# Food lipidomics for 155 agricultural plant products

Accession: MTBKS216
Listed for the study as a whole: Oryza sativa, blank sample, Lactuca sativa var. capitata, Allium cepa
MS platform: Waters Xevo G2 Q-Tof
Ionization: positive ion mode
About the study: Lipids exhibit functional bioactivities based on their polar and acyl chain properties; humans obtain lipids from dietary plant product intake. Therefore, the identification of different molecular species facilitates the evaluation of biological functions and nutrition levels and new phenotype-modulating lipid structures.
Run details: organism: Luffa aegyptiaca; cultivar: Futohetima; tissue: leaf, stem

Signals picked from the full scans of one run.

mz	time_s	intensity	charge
628.578	417	3.3e2	-
169.134	417	1.6e3	-
772.575	417	3.9e2	-
760.583	417	3.8e2	-
902.036	418	9.3e2	2
171.150	419	6.8e2	-
581.473	419	5.8e2	-
601.560	419	5.3e2	-
693.441	419	4.1e2	-
785.588	419	3.5e2	-
757.558	419	7.3e2	-
1462.967	419	6.7e2	-
759.577	419	4.4e2	-
279.157	419	4.3e2	-
171.155	419	4.0e2	-
972.543	419	3.4e2	-
409.383	419	3.3e2	-
1465.965	419	1.0e3	-
899.719	419	4.5e2	-
896.538	419	4.3e2	-
878.714	419	3.6e2	-
1011.841	419	3.2e2	-
846.286	419	1.0e3	-
867.656	419	4.0e2	-
747.597	419	4.0e2	-
427.379	419	3.6e2	-
301.219	419	3.5e2	-
142.127	419	3.4e2	-
907.692	420	3.7e2	-
715.505	420	3.3e2	-
710.471	420	1.4e3	-
758.566	420	1.3e3	-
919.742	420	5.9e2	-
783.574	420	4.6e2	-
871.710	420	4.5e2	-
573.469	420	3.7e2	-
850.720	420	3.7e2	1
846.300	420	1.3e3	-
848.286	420	1.1e3	-
886.764	420	9.0e2	-
